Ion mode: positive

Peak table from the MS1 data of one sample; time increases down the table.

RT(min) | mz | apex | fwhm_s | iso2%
3.23 | 952.652 | 2.1e3 | 2 | -
3.23 | 125.037 | 2.1e3 | 82 | -
3.24 | 829.443 | 3.3e3 | 2 | -
3.24 | 423.381 | 2.0e3 | 1 | -
3.24 | 843.405 | 3.9e3 | 2 | -
3.24 | 843.608 | 3.6e3 | 2 | -
3.24 | 843.204 | 3.4e3 | 3 | -
3.24 | 177.955 | 2.5e3 | 4 | -
3.24 | 427.168 | 2.4e3 | 2 | -
3.25 | 265.223 | 7.0e3 | 2 | -
3.25 | 199.189 | 3.6e3 | 168 | -
3.25 | 405.678 | 2.2e3 | 3 | -
3.25 | 239.966 | 9.4e3 | 2 | -
3.25 | 671.843 | 4.9e3 | 2 | -
3.26 | 580.310 | 3.1e3 | 2 | -
3.26 | 641.322 | 8.2e3 | 2 | -
3.26 | 633.336 | 7.2e3 | 2 | -
3.26 | 427.883 | 7.1e3 | 2 | -
3.26 | 901.038 | 2.7e3 | 3 | -
3.26 | 900.826 | 2.4e3 | 2 | -
3.26 | 563.806 | 2.4e3 | 2 | -
3.26 | 652.315 | 2.3e3 | 2 | -
3.26 | 900.632 | 2.2e3 | 2 | -
3.27 | 218.974 | 2.7e3 | 10 | -
3.27 | 271.913 | 2.7e3 | 3 | -
3.27 | 901.232 | 2.5e3 | 2 | -
3.27 | 901.023 | 2.3e3 | 3 | -
3.27 | 932.047 | 2.0e3 | 2 | -
3.27 | 203.063 | 8.4e3 | 4 | -
3.28 | 258.130 | 2.1e3 | 13 | -
3.28 | 818.178 | 2.0e3 | 2 | -
3.28 | 739.155 | 6.6e3 | 2 | -
3.28 | 739.407 | 5.7e3 | 2 | -
3.28 | 591.525 | 5.6e3 | 2 | -
3.28 | 591.726 | 4.8e3 | 2 | -
3.28 | 738.903 | 3.8e3 | 2 | -
3.28 | 591.324 | 3.6e3 | 2 | -
3.28 | 591.928 | 3.1e3 | 2 | -
3.30 | 257.975 | 7.4e3 | 2 | -
3.31 | 239.969 | 1.0e4 | 8 | -
3.31 | 315.077 | 3.8e3 | 2 | -
3.31 | 272.933 | 9.9e3 | 36 | -
3.31 | 736.381 | 5.9e3 | 2 | -
3.31 | 271.916 | 2.7e3 | 3 | -
3.31 | 245.917 | 2.7e3 | 4 | -
3.32 | 602.852 | 3.9e3 | 3 | -
3.32 | 285.131 | 8.5e3 | 2 | -
3.32 | 369.146 | 4.0e3 | 2 | -
3.32 | 597.567 | 2.3e3 | 2 | -
3.32 | 341.131 | 2.1e3 | 2 | -
3.33 | 185.114 | 1.3e4 | 2 | -
3.33 | 705.310 | 1.1e4 | 4 | -
3.33 | 987.726 | 1.0e4 | 2 | -
3.33 | 987.474 | 8.5e3 | 3 | -
3.33 | 987.219 | 4.4e3 | 3 | -
3.33 | 247.086 | 3.0e3 | 3 | -
3.33 | 952.862 | 2.3e3 | 2 | -
3.33 | 952.300 | 2.0e3 | 5 | -
3.33 | 769.425 | 9.2e3 | 3 | -
3.33 | 714.895 | 5.7e3 | 3 | -
3.33 | 988.227 | 4.8e3 | 3 | -
3.33 | 651.207 | 3.6e3 | 3 | -
3.33 | 952.413 | 3.1e3 | 4 | -
3.33 | 798.170 | 2.3e3 | 2 | -
3.33 | 797.977 | 2.2e3 | 2 | -
3.33 | 797.773 | 2.0e3 | 2 | -
3.34 | 846.068 | 1.0e4 | 3 | -
3.34 | 779.612 | 7.3e3 | 3 | -
3.34 | 846.271 | 6.3e3 | 3 | -
3.34 | 651.056 | 5.7e3 | 3 | -
3.34 | 391.162 | 4.4e3 | 2 | -
3.34 | 939.737 | 4.0e3 | 3 | -
3.34 | 659.827 | 3.4e3 | 5 | -
3.34 | 846.466 | 2.7e3 | 2 | -
3.34 | 712.149 | 2.7e3 | 2 | -
3.34 | 651.366 | 2.1e3 | 3 | -
3.34 | 472.278 | 2.0e3 | 3 | -
3.34 | 845.967 | 8.9e3 | 4 | -
3.34 | 705.474 | 5.3e3 | 5 | -
3.34 | 857.469 | 5.2e3 | 4 | -
3.34 | 939.847 | 5.0e3 | 3 | -
3.34 | 857.572 | 4.9e3 | 5 | -
3.34 | 779.793 | 4.4e3 | 3 | -
3.34 | 741.622 | 4.2e3 | 2 | -
3.34 | 952.520 | 4.0e3 | 5 | -
3.34 | 477.145 | 2.7e3 | 2 | -
3.34 | 715.343 | 2.5e3 | 3 | -
3.35 | 705.559 | 4.0e3 | 3 | -
3.35 | 766.928 | 2.8e3 | 2 | -
3.35 | 715.511 | 2.6e3 | 3 | -
3.35 | 952.965 | 2.3e3 | 4 | -
3.35 | 858.803 | 2.1e3 | 2 | -
3.35 | 715.060 | 2.0e3 | 4 | -
3.35 | 282.903 | 3.9e3 | 3 | -
3.35 | 858.406 | 3.0e3 | 2 | -
3.35 | 858.606 | 2.7e3 | 3 | -
3.35 | 952.852 | 2.7e3 | 5 | -
3.35 | 857.871 | 2.3e3 | 2 | -
3.35 | 145.002 | 2.1e3 | 4 | -
3.36 | 952.743 | 3.8e3 | 5 | -
